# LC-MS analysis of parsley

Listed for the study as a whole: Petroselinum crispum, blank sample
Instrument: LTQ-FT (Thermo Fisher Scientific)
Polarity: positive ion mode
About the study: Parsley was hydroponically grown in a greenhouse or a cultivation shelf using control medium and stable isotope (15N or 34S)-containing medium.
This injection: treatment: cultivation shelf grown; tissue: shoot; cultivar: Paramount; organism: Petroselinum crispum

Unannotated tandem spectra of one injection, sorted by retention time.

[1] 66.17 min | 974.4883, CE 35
Ion at 480.495, int. 2.4
Ion at 481.137, int. 2.6
Ion at 483.724, int. 2.3
Ion at 516.976, int. 3.4
Ion at 517.718, int. 5.1
Ion at 560.323, int. 3.6
Ion at 562.072, int. 2.3
Ion at 580.372, int. 2.0
Ion at 610.569, int. 2.2
Ion at 612.649, int. 3.4
Ion at 665.384, int. 26.8
Ion at 673.223, int. 2.9
Ion at 683.395, int. 43.4
Ion at 731.394, int. 2.1
Ion at 737.405, int. 6.3
Ion at 747.091, int. 3.2
Ion at 750.204, int. 3.5
Ion at 794.430, int. 8.9
Ion at 812.439, int. 100.0
Ion at 813.444, int. 12.6
Ion at 827.441, int. 3.7
Ion at 843.104, int. 5.1
Ion at 845.451, int. 13.0
Ion at 846.084, int. 2.5
Ion at 846.462, int. 2.2
Ion at 899.454, int. 3.0
Ion at 959.690, int. 3.8
Ion at 962.247, int. 4.8

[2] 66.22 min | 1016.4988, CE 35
Ion at 308.091, int. 35.1
Ion at 309.095, int. 7.0
Ion at 394.896, int. 8.3
Ion at 480.168, int. 5.4
Ion at 481.780, int. 5.4
Ion at 517.719, int. 19.4
Ion at 559.892, int. 6.3
Ion at 560.324, int. 10.3
Ion at 562.072, int. 6.3
Ion at 612.649, int. 11.7
Ion at 614.272, int. 23.0
Ion at 675.760, int. 9.6
Ion at 677.023, int. 11.1
Ion at 708.401, int. 6.8
Ion at 726.405, int. 14.3
Ion at 819.425, int. 5.5
Ion at 837.445, int. 27.8
Ion at 854.443, int. 12.3
Ion at 855.455, int. 100.0
Ion at 870.483, int. 6.2
Ion at 888.463, int. 14.0
Ion at 921.387, int. 5.6
Ion at 942.484, int. 6.6
Ion at 959.682, int. 10.5
Ion at 960.979, int. 5.3
Ion at 967.430, int. 12.0
Ion at 981.483, int. 6.1
Ion at 999.508, int. 10.6

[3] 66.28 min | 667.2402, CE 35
Ion at 194.223, int. 34.7
Ion at 245.211, int. 29.2
Ion at 245.238, int. 31.0
Ion at 394.876, int. 100.0
Ion at 460.689, int. 80.6
Ion at 479.853, int. 57.4
Ion at 480.489, int. 69.1
Ion at 481.033, int. 31.9
Ion at 481.134, int. 75.8
Ion at 516.915, int. 29.6
Ion at 516.973, int. 65.9
Ion at 517.716, int. 87.3
Ion at 517.772, int. 29.1
Ion at 518.599, int. 48.6
Ion at 519.590, int. 39.9
Ion at 520.339, int. 56.9
Ion at 529.725, int. 29.9
Ion at 562.422, int. 27.3
Ion at 562.505, int. 37.6
Ion at 563.844, int. 44.0
Ion at 612.649, int. 92.8
Ion at 613.992, int. 35.9
Ion at 614.276, int. 67.7
Ion at 614.879, int. 29.1
Ion at 641.582, int. 32.1
Ion at 641.691, int. 30.0
Ion at 642.399, int. 31.9
Ion at 642.492, int. 28.3

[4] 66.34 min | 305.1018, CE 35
Ion at 203.034, int. 100.0

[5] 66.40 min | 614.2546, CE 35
Ion at 286.191, int. 22.8
Ion at 425.286, int. 37.1
Ion at 426.254, int. 18.7
Ion at 426.287, int. 17.4
Ion at 460.715, int. 55.0
Ion at 479.854, int. 20.8
Ion at 483.422, int. 24.8
Ion at 483.462, int. 19.6
Ion at 483.724, int. 43.7
Ion at 506.225, int. 17.9
Ion at 506.442, int. 23.2
Ion at 506.561, int. 18.0
Ion at 509.027, int. 16.7
Ion at 509.481, int. 16.5
Ion at 516.972, int. 45.8
Ion at 518.462, int. 21.4
Ion at 519.218, int. 100.0
Ion at 519.589, int. 53.9
Ion at 528.678, int. 16.3
Ion at 552.956, int. 20.5
Ion at 559.875, int. 18.2
Ion at 560.326, int. 60.2
Ion at 561.437, int. 16.9
Ion at 561.633, int. 18.5
Ion at 562.076, int. 34.8
Ion at 562.962, int. 25.4
Ion at 563.837, int. 48.0
Ion at 612.646, int. 43.5

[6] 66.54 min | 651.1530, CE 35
Ion at 271.061, int. 100.0
Ion at 425.262, int. 2.8
Ion at 433.114, int. 7.8
Ion at 460.703, int. 3.6
Ion at 475.125, int. 4.2
Ion at 479.854, int. 2.7
Ion at 481.137, int. 2.6
Ion at 483.079, int. 3.5
Ion at 501.096, int. 2.1
Ion at 517.719, int. 6.3
Ion at 518.843, int. 3.0
Ion at 519.115, int. 90.7
Ion at 519.211, int. 5.3
Ion at 520.346, int. 2.0
Ion at 560.323, int. 3.3
Ion at 563.837, int. 2.3
Ion at 565.159, int. 6.1
Ion at 612.653, int. 3.9
Ion at 614.266, int. 8.0

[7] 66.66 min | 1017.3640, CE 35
Ion at 308.093, int. 28.0
Ion at 339.307, int. 20.8
Ion at 425.273, int. 25.9
Ion at 460.713, int. 27.5
Ion at 480.486, int. 26.7
Ion at 481.139, int. 48.3
Ion at 517.356, int. 24.8
Ion at 517.718, int. 63.3
Ion at 518.097, int. 38.6
Ion at 518.463, int. 34.9
Ion at 518.834, int. 26.3
Ion at 520.220, int. 27.9
Ion at 561.194, int. 56.4
Ion at 562.515, int. 19.4
Ion at 562.959, int. 36.4
Ion at 612.649, int. 50.1
Ion at 613.698, int. 40.3
Ion at 614.738, int. 22.2
Ion at 675.758, int. 45.5
Ion at 725.387, int. 23.4
Ion at 750.206, int. 70.2
Ion at 836.438, int. 31.0
Ion at 845.094, int. 28.9
Ion at 846.086, int. 26.1
Ion at 847.064, int. 30.5
Ion at 854.448, int. 100.0
Ion at 921.391, int. 39.2
Ion at 967.431, int. 68.6

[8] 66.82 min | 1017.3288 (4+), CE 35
Ion at 451.084, int. 34.7
Ion at 460.724, int. 50.7
Ion at 481.139, int. 64.9
Ion at 483.728, int. 48.2
Ion at 519.214, int. 99.3
Ion at 520.983, int. 23.8
Ion at 560.323, int. 100.0
Ion at 560.752, int. 61.3
Ion at 563.837, int. 62.9
Ion at 581.869, int. 23.9
Ion at 610.568, int. 44.8
Ion at 612.650, int. 78.8
Ion at 613.691, int. 38.9
Ion at 614.270, int. 40.0
Ion at 677.032, int. 29.4
Ion at 810.855, int. 23.4
Ion at 839.175, int. 39.1
Ion at 845.083, int. 44.2
Ion at 854.434, int. 45.3
Ion at 959.685, int. 53.7
Ion at 1105.712, int. 39.7
Ion at 1127.671, int. 50.2
Ion at 1222.624, int. 23.4
Ion at 1686.080, int. 47.2
Ion at 1690.076, int. 50.4
Ion at 1821.176, int. 29.8
Ion at 1842.859, int. 40.6
Ion at 1993.011, int. 23.9

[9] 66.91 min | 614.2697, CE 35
Ion at 183.853, int. 18.1
Ion at 271.805, int. 14.4
Ion at 278.863, int. 16.3
Ion at 425.279, int. 37.8
Ion at 460.722, int. 45.4
Ion at 480.171, int. 28.0
Ion at 480.229, int. 14.6
Ion at 480.360, int. 14.8
Ion at 480.494, int. 33.5
Ion at 483.542, int. 16.2
Ion at 483.725, int. 38.1
Ion at 483.854, int. 18.3
Ion at 515.882, int. 15.3
Ion at 516.233, int. 22.2
Ion at 517.454, int. 17.1
Ion at 517.719, int. 100.0
Ion at 517.995, int. 15.4
Ion at 518.096, int. 40.9
Ion at 520.348, int. 36.5
Ion at 527.073, int. 19.0
Ion at 527.325, int. 13.6
Ion at 552.512, int. 15.7
Ion at 553.029, int. 13.5
Ion at 560.325, int. 56.2
Ion at 562.519, int. 26.1
Ion at 562.956, int. 64.6
Ion at 563.160, int. 14.3
Ion at 612.647, int. 58.7

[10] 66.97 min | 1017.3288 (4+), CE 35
Ion at 327.748, int. 31.5
Ion at 425.276, int. 55.5
Ion at 481.140, int. 73.3
Ion at 516.977, int. 64.5
Ion at 517.721, int. 62.6
Ion at 518.099, int. 44.8
Ion at 518.467, int. 47.9
Ion at 520.082, int. 38.5
Ion at 520.215, int. 32.1
Ion at 520.726, int. 37.2
Ion at 561.198, int. 61.1
Ion at 561.634, int. 46.7
Ion at 562.957, int. 93.1
Ion at 610.568, int. 32.9
Ion at 612.648, int. 91.9
Ion at 613.697, int. 36.0
Ion at 614.741, int. 36.8
Ion at 615.793, int. 39.5
Ion at 644.905, int. 27.6
Ion at 675.755, int. 61.6
Ion at 750.206, int. 51.2
Ion at 830.387, int. 24.3
Ion at 962.250, int. 100.0
Ion at 1120.624, int. 64.4
Ion at 1122.377, int. 69.3
Ion at 1125.898, int. 24.4
Ion at 1185.955, int. 36.2
Ion at 1682.172, int. 58.8

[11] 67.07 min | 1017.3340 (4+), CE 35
Ion at 480.495, int. 35.6
Ion at 483.724, int. 32.7
Ion at 516.234, int. 33.0
Ion at 516.974, int. 63.3
Ion at 517.718, int. 45.4
Ion at 519.213, int. 91.7
Ion at 552.880, int. 33.7
Ion at 560.323, int. 58.8
Ion at 562.957, int. 37.7
Ion at 563.838, int. 45.4
Ion at 610.568, int. 34.7
Ion at 612.650, int. 52.7
Ion at 614.283, int. 100.0
Ion at 677.027, int. 55.3
Ion at 747.093, int. 81.3
Ion at 751.779, int. 57.2
Ion at 839.173, int. 32.5
Ion at 845.076, int. 39.0
Ion at 854.463, int. 37.2
Ion at 921.387, int. 45.7
Ion at 959.693, int. 47.8
Ion at 962.243, int. 76.6
Ion at 964.836, int. 42.0
Ion at 1105.654, int. 53.2
Ion at 1120.624, int. 32.4
Ion at 1122.371, int. 59.6
Ion at 1127.644, int. 47.0
Ion at 1682.134, int. 39.6

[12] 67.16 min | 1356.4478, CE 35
Ion at 450.503, int. 37.4
Ion at 455.536, int. 23.3
Ion at 516.246, int. 24.2
Ion at 516.356, int. 23.5
Ion at 516.976, int. 67.0
Ion at 517.719, int. 92.1
Ion at 518.088, int. 35.7
Ion at 518.469, int. 29.0
Ion at 519.217, int. 80.6
Ion at 519.470, int. 21.1
Ion at 562.958, int. 97.2
Ion at 611.612, int. 48.8
Ion at 613.695, int. 45.5
Ion at 615.794, int. 39.1
Ion at 677.025, int. 88.8
Ion at 747.089, int. 71.6
Ion at 750.208, int. 61.3
Ion at 839.167, int. 50.7
Ion at 847.069, int. 55.1
Ion at 849.066, int. 22.1
Ion at 930.216, int. 21.3
Ion at 962.249, int. 100.0
Ion at 1105.679, int. 50.2
Ion at 1120.622, int. 64.9
Ion at 1127.156, int. 25.0
Ion at 1127.646, int. 53.9
Ion at 1127.945, int. 21.1
Ion at 1351.833, int. 21.1

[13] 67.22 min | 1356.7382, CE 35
Ion at 425.270, int. 57.5
Ion at 460.706, int. 33.4
Ion at 479.850, int. 36.3
Ion at 481.138, int. 41.6
Ion at 509.138, int. 22.6
Ion at 516.848, int. 23.8
Ion at 516.976, int. 93.8
Ion at 517.719, int. 53.7
Ion at 518.095, int. 40.9
Ion at 518.321, int. 22.4
Ion at 518.464, int. 20.8
Ion at 519.215, int. 86.3
Ion at 546.778, int. 20.3
Ion at 560.327, int. 48.6
Ion at 561.261, int. 21.6
Ion at 562.957, int. 94.5
Ion at 610.567, int. 52.2
Ion at 612.649, int. 85.2
Ion at 675.758, int. 72.2
Ion at 701.480, int. 22.7
Ion at 747.097, int. 76.7
Ion at 921.397, int. 48.7
Ion at 959.686, int. 100.0
Ion at 964.837, int. 84.1
Ion at 1105.680, int. 41.0
Ion at 1118.903, int. 32.0
Ion at 1120.620, int. 78.7
Ion at 1198.731, int. 21.9

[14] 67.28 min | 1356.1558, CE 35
Ion at 425.271, int. 35.1
Ion at 450.510, int. 34.8
Ion at 482.103, int. 27.5
Ion at 516.976, int. 62.8
Ion at 517.722, int. 100.0
Ion at 519.216, int. 54.8
Ion at 520.717, int. 35.5
Ion at 520.846, int. 22.7
Ion at 520.957, int. 21.6
Ion at 560.180, int. 20.9
Ion at 560.327, int. 51.7
Ion at 561.192, int. 22.5
Ion at 562.958, int. 89.3
Ion at 563.828, int. 41.9
Ion at 610.570, int. 45.9
Ion at 612.648, int. 21.7
Ion at 614.107, int. 21.6
Ion at 614.239, int. 30.1
Ion at 644.885, int. 21.0
Ion at 750.208, int. 66.9
Ion at 846.073, int. 41.8
Ion at 928.123, int. 20.3
Ion at 933.784, int. 28.7
Ion at 959.685, int. 59.9
Ion at 961.335, int. 20.4
Ion at 962.254, int. 81.6
Ion at 1105.675, int. 54.1
Ion at 1343.859, int. 24.1

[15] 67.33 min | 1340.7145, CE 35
Ion at 450.507, int. 30.8
Ion at 516.975, int. 65.5
Ion at 517.719, int. 72.1
Ion at 518.088, int. 31.3
Ion at 518.254, int. 16.3
Ion at 518.462, int. 16.5
Ion at 518.588, int. 15.7
Ion at 562.072, int. 21.4
Ion at 563.838, int. 42.3
Ion at 593.600, int. 17.3
Ion at 610.574, int. 38.1
Ion at 612.653, int. 72.4
Ion at 613.692, int. 55.1
Ion at 615.795, int. 34.8
Ion at 749.727, int. 17.2
Ion at 789.932, int. 17.6
Ion at 840.154, int. 37.6
Ion at 845.072, int. 34.7
Ion at 959.212, int. 16.8
Ion at 959.688, int. 63.1
Ion at 962.083, int. 15.6
Ion at 962.260, int. 78.0
Ion at 964.088, int. 19.3
Ion at 964.834, int. 100.0
Ion at 1089.277, int. 16.6
Ion at 1090.412, int. 17.2
Ion at 1120.066, int. 19.9
Ion at 1120.601, int. 51.5

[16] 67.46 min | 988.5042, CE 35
Ion at 460.711, int. 3.6
Ion at 501.360, int. 2.3
Ion at 516.977, int. 4.0
Ion at 517.720, int. 5.4
Ion at 519.215, int. 4.8
Ion at 559.449, int. 2.4
Ion at 560.322, int. 3.0
Ion at 561.197, int. 4.4
Ion at 562.956, int. 5.1
Ion at 576.384, int. 2.0
Ion at 661.385, int. 6.6
Ion at 675.757, int. 3.3
Ion at 677.032, int. 3.8
Ion at 679.399, int. 72.8
Ion at 697.412, int. 14.3
Ion at 747.091, int. 2.9
Ion at 750.210, int. 5.4
Ion at 751.424, int. 4.2
Ion at 790.442, int. 3.0
Ion at 808.445, int. 14.1
Ion at 826.455, int. 100.0
Ion at 841.454, int. 9.3
Ion at 846.073, int. 3.1
Ion at 859.466, int. 5.6
Ion at 959.695, int. 2.1
Ion at 962.260, int. 3.4
Ion at 964.828, int. 3.8
Ion at 967.435, int. 3.4

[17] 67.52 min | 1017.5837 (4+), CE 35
Ion at 449.947, int. 22.6
Ion at 460.714, int. 37.0
Ion at 516.979, int. 26.1
Ion at 517.721, int. 36.8
Ion at 518.091, int. 25.3
Ion at 520.347, int. 26.8
Ion at 520.964, int. 16.2
Ion at 552.804, int. 23.1
Ion at 559.454, int. 21.6
Ion at 561.197, int. 62.9
Ion at 610.570, int. 22.9
Ion at 612.653, int. 49.9
Ion at 614.279, int. 100.0
Ion at 706.523, int. 19.9
Ion at 747.097, int. 23.6
Ion at 750.203, int. 34.6
Ion at 843.100, int. 69.1
Ion at 846.087, int. 37.1
Ion at 920.560, int. 15.6
Ion at 959.673, int. 34.7
Ion at 964.836, int. 45.5
Ion at 1120.641, int. 54.2
Ion at 1127.653, int. 51.6
Ion at 1181.124, int. 19.0
Ion at 1539.971, int. 16.1
Ion at 1662.480, int. 16.9
Ion at 1665.948, int. 15.2
Ion at 1690.089, int. 28.0

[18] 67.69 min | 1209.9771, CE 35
Ion at 327.742, int. 31.3
Ion at 460.710, int. 48.5
Ion at 516.235, int. 24.0
Ion at 516.975, int. 69.7
Ion at 517.348, int. 30.9
Ion at 517.720, int. 40.6
Ion at 518.096, int. 29.4
Ion at 518.838, int. 51.9
Ion at 519.217, int. 25.5
Ion at 538.738, int. 22.3
Ion at 559.456, int. 32.6
Ion at 561.199, int. 54.2
Ion at 562.946, int. 31.5
Ion at 563.201, int. 23.9
Ion at 563.835, int. 45.9
Ion at 610.569, int. 44.8
Ion at 612.650, int. 73.4
Ion at 614.277, int. 52.3
Ion at 677.027, int. 83.6
Ion at 748.653, int. 74.5
Ion at 846.073, int. 32.9
Ion at 847.065, int. 47.0
Ion at 962.252, int. 100.0
Ion at 964.846, int. 55.7
Ion at 966.114, int. 29.9
Ion at 1082.088, int. 31.8
Ion at 1105.670, int. 53.8
Ion at 1118.872, int. 35.8

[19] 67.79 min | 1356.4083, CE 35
Ion at 399.211, int. 20.9
Ion at 517.719, int. 51.3
Ion at 518.468, int. 36.4
Ion at 552.818, int. 18.2
Ion at 552.957, int. 10.8
Ion at 560.323, int. 32.9
Ion at 560.760, int. 28.6
Ion at 561.944, int. 11.5
Ion at 562.075, int. 40.1
Ion at 612.650, int. 29.4
Ion at 614.278, int. 100.0
Ion at 614.361, int. 12.7
Ion at 676.611, int. 12.6
Ion at 746.772, int. 12.1
Ion at 747.089, int. 44.2
Ion at 751.770, int. 19.3
Ion at 751.897, int. 12.7
Ion at 846.081, int. 30.0
Ion at 847.075, int. 32.1
Ion at 920.492, int. 14.9
Ion at 920.550, int. 15.1
Ion at 921.410, int. 28.4
Ion at 959.663, int. 24.6
Ion at 964.836, int. 81.9
Ion at 1037.801, int. 16.0
Ion at 1052.658, int. 13.1
Ion at 1120.608, int. 50.1
Ion at 1127.648, int. 20.8

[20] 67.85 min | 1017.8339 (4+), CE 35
Ion at 327.732, int. 25.8
Ion at 425.280, int. 38.9
Ion at 460.719, int. 27.8
Ion at 480.494, int. 32.1
Ion at 516.977, int. 74.9
Ion at 517.722, int. 33.6
Ion at 518.465, int. 43.1
Ion at 559.452, int. 27.0
Ion at 560.325, int. 36.6
Ion at 561.199, int. 50.0
Ion at 562.953, int. 74.5
Ion at 610.570, int. 37.1
Ion at 612.655, int. 36.1
Ion at 613.691, int. 25.1
Ion at 614.289, int. 100.0
Ion at 615.794, int. 34.6
Ion at 673.220, int. 31.4
Ion at 675.749, int. 31.9
Ion at 677.027, int. 40.9
Ion at 747.094, int. 39.9
Ion at 750.212, int. 50.5
Ion at 839.176, int. 23.9
Ion at 846.071, int. 41.0
Ion at 962.245, int. 44.9
Ion at 966.132, int. 28.2
Ion at 1125.892, int. 33.5
Ion at 1348.927, int. 24.8
Ion at 1682.213, int. 31.5

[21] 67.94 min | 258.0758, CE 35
Ion at 65.074, int. 11.7
Ion at 84.968, int. 13.8
Ion at 129.848, int. 18.9
Ion at 135.096, int. 12.4
Ion at 135.100, int. 15.8
Ion at 158.896, int. 17.1
Ion at 158.914, int. 15.2
Ion at 158.920, int. 17.5
Ion at 158.925, int. 17.7
Ion at 160.816, int. 14.9
Ion at 160.839, int. 15.4
Ion at 179.179, int. 48.0
Ion at 208.139, int. 15.6
Ion at 208.206, int. 26.7
Ion at 216.042, int. 32.4
Ion at 235.735, int. 20.2
Ion at 235.769, int. 18.1
Ion at 239.131, int. 15.7
Ion at 239.165, int. 16.9
Ion at 239.183, int. 100.0
Ion at 239.198, int. 13.0

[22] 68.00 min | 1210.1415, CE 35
Ion at 425.281, int. 41.1
Ion at 435.745, int. 23.5
Ion at 443.877, int. 24.3
Ion at 460.720, int. 42.3
Ion at 480.173, int. 40.2
Ion at 481.784, int. 26.9
Ion at 516.977, int. 100.0
Ion at 518.467, int. 53.6
Ion at 518.838, int. 53.1
Ion at 559.450, int. 52.3
Ion at 561.202, int. 79.2
Ion at 562.074, int. 60.9
Ion at 563.836, int. 45.7
Ion at 612.647, int. 55.2
Ion at 675.756, int. 63.5
Ion at 677.264, int. 36.2
Ion at 749.445, int. 24.2
Ion at 750.209, int. 88.9
Ion at 839.185, int. 46.1
Ion at 842.663, int. 22.0
Ion at 959.694, int. 39.7
Ion at 962.245, int. 57.3
Ion at 1122.355, int. 64.6
Ion at 1124.115, int. 70.6
Ion at 1124.917, int. 29.2
Ion at 1160.909, int. 22.4
Ion at 1174.577, int. 38.0
Ion at 1185.142, int. 35.8

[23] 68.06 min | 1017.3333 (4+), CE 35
Ion at 425.289, int. 18.7
Ion at 460.726, int. 31.1
Ion at 480.493, int. 19.6
Ion at 481.139, int. 30.8
Ion at 516.973, int. 34.7
Ion at 517.342, int. 16.7
Ion at 517.719, int. 61.1
Ion at 519.215, int. 47.0
Ion at 520.341, int. 20.1
Ion at 552.848, int. 14.3
Ion at 560.320, int. 27.4
Ion at 561.631, int. 18.4
Ion at 562.958, int. 19.3
Ion at 614.300, int. 100.0
Ion at 674.477, int. 20.7
Ion at 677.028, int. 43.3
Ion at 846.094, int. 18.6
Ion at 959.685, int. 56.1
Ion at 962.250, int. 33.7
Ion at 964.826, int. 77.9
Ion at 1105.711, int. 25.8
Ion at 1124.126, int. 37.2
Ion at 1343.837, int. 21.9
Ion at 1532.380, int. 16.4
Ion at 1678.242, int. 15.6
Ion at 1686.800, int. 16.6
Ion at 1842.805, int. 30.3
Ion at 1860.526, int. 31.8

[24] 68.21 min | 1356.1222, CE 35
Ion at 425.277, int. 35.0
Ion at 460.716, int. 30.1
Ion at 483.077, int. 16.4
Ion at 483.724, int. 48.0
Ion at 517.593, int. 29.7
Ion at 517.719, int. 100.0
Ion at 518.087, int. 30.9
Ion at 519.217, int. 72.9
Ion at 561.196, int. 64.1
Ion at 563.832, int. 40.9
Ion at 610.566, int. 37.1
Ion at 675.755, int. 52.4
Ion at 690.923, int. 17.4
Ion at 789.309, int. 19.6
Ion at 841.232, int. 20.0
Ion at 844.726, int. 19.7
Ion at 845.090, int. 30.4
Ion at 846.079, int. 37.8
Ion at 921.416, int. 56.1
Ion at 959.691, int. 63.9
Ion at 962.251, int. 47.2
Ion at 964.830, int. 53.0
Ion at 966.961, int. 18.0
Ion at 1105.701, int. 35.4
Ion at 1124.123, int. 52.4
Ion at 1125.900, int. 28.4
Ion at 1341.400, int. 20.5
Ion at 1343.889, int. 41.2

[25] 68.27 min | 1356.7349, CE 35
Ion at 479.855, int. 28.5
Ion at 480.820, int. 20.2
Ion at 483.726, int. 30.9
Ion at 516.975, int. 38.4
Ion at 517.719, int. 28.3
Ion at 518.462, int. 41.6
Ion at 520.725, int. 21.2
Ion at 559.896, int. 15.9
Ion at 560.325, int. 36.4
Ion at 561.197, int. 52.4
Ion at 610.572, int. 25.6
Ion at 613.689, int. 21.7
Ion at 614.282, int. 100.0
Ion at 635.331, int. 14.9
Ion at 747.098, int. 31.4
Ion at 839.153, int. 25.2
Ion at 843.106, int. 17.8
Ion at 845.088, int. 28.3
Ion at 874.037, int. 14.6
Ion at 959.668, int. 19.5
Ion at 962.244, int. 49.3
Ion at 1105.704, int. 33.3
Ion at 1120.113, int. 14.6
Ion at 1120.609, int. 50.0
Ion at 1198.048, int. 24.2
Ion at 1198.363, int. 94.9
Ion at 1232.056, int. 18.8
Ion at 1247.250, int. 28.0

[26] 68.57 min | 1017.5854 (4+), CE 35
Ion at 460.719, int. 77.8
Ion at 481.134, int. 65.0
Ion at 482.434, int. 38.5
Ion at 517.720, int. 83.4
Ion at 518.096, int. 61.1
Ion at 560.324, int. 86.0
Ion at 562.075, int. 96.1
Ion at 612.647, int. 44.6
Ion at 614.749, int. 65.8
Ion at 615.793, int. 49.7
Ion at 675.757, int. 54.4
Ion at 677.020, int. 53.8
Ion at 747.091, int. 68.4
Ion at 751.766, int. 49.0
Ion at 841.143, int. 39.8
Ion at 846.069, int. 45.2
Ion at 847.065, int. 59.3
Ion at 921.469, int. 37.8
Ion at 962.255, int. 62.4
Ion at 964.842, int. 100.0
Ion at 966.136, int. 60.5
Ion at 1127.652, int. 49.4
Ion at 1129.433, int. 36.3
Ion at 1160.213, int. 43.9
Ion at 1354.024, int. 42.6
Ion at 1539.958, int. 47.2
Ion at 1842.765, int. 67.5
Ion at 1860.551, int. 62.2

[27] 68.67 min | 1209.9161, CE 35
Ion at 394.911, int. 26.8
Ion at 422.885, int. 17.5
Ion at 425.263, int. 26.1
Ion at 425.288, int. 29.7
Ion at 460.688, int. 20.7
Ion at 480.169, int. 32.0
Ion at 480.491, int. 48.6
Ion at 480.814, int. 29.7
Ion at 517.498, int. 18.6
Ion at 517.721, int. 49.0
Ion at 518.465, int. 35.9
Ion at 518.965, int. 18.0
Ion at 519.216, int. 70.7
Ion at 522.294, int. 17.6
Ion at 563.845, int. 31.9
Ion at 612.652, int. 45.9
Ion at 614.242, int. 58.9
Ion at 674.493, int. 28.1
Ion at 674.668, int. 22.4
Ion at 695.001, int. 21.9
Ion at 747.094, int. 56.8
Ion at 750.210, int. 100.0
Ion at 846.074, int. 41.1
Ion at 847.074, int. 49.6
Ion at 872.894, int. 26.1
Ion at 1105.653, int. 51.9
Ion at 1120.156, int. 17.6
Ion at 1120.620, int. 73.6

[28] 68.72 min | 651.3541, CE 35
Ion at 271.061, int. 84.8
Ion at 433.114, int. 7.0
Ion at 449.949, int. 2.5
Ion at 450.793, int. 2.4
Ion at 460.728, int. 3.6
Ion at 475.126, int. 5.8
Ion at 517.349, int. 2.1
Ion at 517.723, int. 5.0
Ion at 519.115, int. 100.0
Ion at 519.211, int. 7.1
Ion at 532.192, int. 2.1
Ion at 561.192, int. 5.2
Ion at 562.955, int. 7.4
Ion at 565.156, int. 8.1
Ion at 574.052, int. 2.1
Ion at 612.650, int. 5.7
Ion at 613.694, int. 4.9
Ion at 614.356, int. 2.9

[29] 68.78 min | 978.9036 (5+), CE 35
Ion at 449.376, int. 36.0
Ion at 449.443, int. 30.2
Ion at 449.498, int. 28.9
Ion at 516.978, int. 66.3
Ion at 517.718, int. 59.9
Ion at 518.841, int. 27.1
Ion at 519.213, int. 100.0
Ion at 560.324, int. 72.2
Ion at 563.838, int. 51.0
Ion at 610.568, int. 76.1
Ion at 612.645, int. 52.4
Ion at 614.299, int. 70.3
Ion at 615.803, int. 41.1
Ion at 675.751, int. 51.3
Ion at 677.028, int. 98.3
Ion at 839.163, int. 77.6
Ion at 847.072, int. 77.6
Ion at 921.438, int. 54.5
Ion at 957.116, int. 47.9
Ion at 959.695, int. 79.6
Ion at 967.439, int. 98.2
Ion at 1122.375, int. 71.2
Ion at 1124.142, int. 50.3
Ion at 1125.257, int. 27.4
Ion at 1125.877, int. 80.5
Ion at 1198.570, int. 40.9
Ion at 1686.265, int. 41.2
Ion at 1690.132, int. 69.4

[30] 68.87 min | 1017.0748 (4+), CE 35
Ion at 516.973, int. 26.0
Ion at 517.718, int. 63.9
Ion at 518.091, int. 25.3
Ion at 519.215, int. 63.7
Ion at 523.134, int. 22.9
Ion at 559.454, int. 30.2
Ion at 560.323, int. 59.9
Ion at 560.755, int. 38.3
Ion at 561.198, int. 78.0
Ion at 561.638, int. 25.2
Ion at 562.955, int. 85.7
Ion at 610.567, int. 47.9
Ion at 612.652, int. 55.5
Ion at 747.086, int. 30.6
Ion at 749.436, int. 22.4
Ion at 750.212, int. 77.0
Ion at 839.166, int. 40.6
Ion at 840.154, int. 29.2
Ion at 843.102, int. 100.0
Ion at 845.080, int. 29.2
Ion at 846.081, int. 30.9
Ion at 847.081, int. 34.3
Ion at 921.397, int. 27.3
Ion at 959.677, int. 63.4
Ion at 962.250, int. 65.0
Ion at 1127.648, int. 30.6
Ion at 1155.702, int. 31.0
Ion at 1682.185, int. 23.3
